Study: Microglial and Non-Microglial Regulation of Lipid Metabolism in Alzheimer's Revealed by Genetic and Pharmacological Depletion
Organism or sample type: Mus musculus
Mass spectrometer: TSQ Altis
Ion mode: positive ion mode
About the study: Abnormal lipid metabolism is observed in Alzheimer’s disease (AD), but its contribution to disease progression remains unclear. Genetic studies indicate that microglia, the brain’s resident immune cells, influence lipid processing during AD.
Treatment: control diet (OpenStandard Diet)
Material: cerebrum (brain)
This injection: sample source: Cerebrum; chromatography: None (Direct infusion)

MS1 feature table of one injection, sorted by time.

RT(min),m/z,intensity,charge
0.59,996.4,2.5e5,-
0.59,947.2,2.4e5,-
0.59,934.6,2.4e5,-
0.59,718.8,2.2e5,-
0.59,976.1,2.1e5,-
0.59,886.0,2.0e5,-
0.59,917.7,1.7e5,-
0.59,636.0,1.6e5,-
0.60,851.3,2.9e5,-
0.60,827.3,2.5e5,-
0.60,616.4,2.5e5,-
0.60,965.4,2.5e5,-
0.60,604.4,2.3e5,-
0.60,667.0,1.9e5,-
0.61,826.8,3.7e5,-
0.61,915.9,2.8e5,-
0.61,887.1,2.3e5,-
0.61,635.3,2.1e5,-
0.61,950.1,2.1e5,-
0.61,630.8,1.9e5,-
0.61,865.0,1.7e5,-
0.63,750.9,4.9e5,-
0.63,600.4,4.1e5,-
0.63,690.1,3.7e5,-
0.63,898.5,3.7e5,-
0.63,935.1,2.9e5,-
0.63,711.8,2.5e5,-
0.64,973.8,2.7e5,-
0.64,927.1,2.5e5,-
0.64,976.5,2.5e5,-
0.65,895.7,3.6e5,-
0.65,645.5,2.8e5,-
0.65,889.1,2.8e5,-
0.65,937.6,2.7e5,-
0.65,909.0,2.4e5,-
0.65,934.1,2.3e5,-
0.65,614.9,1.5e5,-
0.67,861.1,3.2e5,-
0.67,886.7,3.1e5,-
0.67,959.5,2.8e5,-
0.67,998.5,2.7e5,-
0.67,947.9,2.6e5,-
0.67,925.2,2.6e5,-
0.67,881.2,2.5e5,-
0.67,953.6,2.3e5,-
0.68,746.8,9.7e5,-
0.68,971.6,3.2e5,-
0.68,973.5,2.7e5,-
0.68,922.9,1.9e5,-
0.68,918.1,1.8e5,-
0.68,609.5,1.4e5,-
0.69,659.6,2.9e5,-
0.69,963.4,2.2e5,-
0.69,626.7,1.4e5,-
0.71,688.9,4.4e5,1
0.71,907.0,2.1e5,-
0.72,830.6,7.1e5,-
0.72,889.7,2.6e5,-
0.72,728.1,2.0e5,-
0.72,603.9,1.8e5,-
0.73,901.6,4.4e5,1
0.73,892.3,2.3e5,-
0.73,912.2,2.1e5,-
0.73,646.2,1.8e5,-
0.75,983.9,2.7e5,-
0.75,869.2,2.5e5,-
0.75,933.3,2.1e5,-
0.75,686.1,1.8e5,-
0.75,677.7,1.7e5,-
0.76,750.6,7.2e5,-
0.76,691.4,4.3e5,-
0.76,844.2,4.2e5,-
0.76,851.3,2.9e5,-
0.76,955.0,2.5e5,-
0.76,928.9,2.5e5,1
0.76,641.2,2.1e5,-
0.76,657.6,1.8e5,-
0.76,639.2,1.7e5,-
0.76,678.5,1.5e5,-
0.78,978.5,2.8e5,-
0.78,938.9,2.6e5,-
0.78,917.5,2.5e5,-
0.78,966.2,2.4e5,-
0.78,893.6,2.3e5,-
0.78,605.0,1.8e5,-
0.79,826.1,3.6e5,-
0.79,887.7,3.0e5,-
0.79,936.6,2.9e5,-
0.79,642.5,2.9e5,1
0.79,872.8,2.8e5,-
0.79,977.1,2.5e5,-
0.79,984.3,2.5e5,-
0.79,996.1,2.2e5,-
0.79,643.1,2.1e5,-
0.79,908.3,1.9e5,-
0.80,862.6,7.7e5,-
0.80,716.6,4.8e5,1
0.80,714.5,3.5e5,-
0.80,894.6,3.1e5,-
0.80,874.4,3.0e5,-
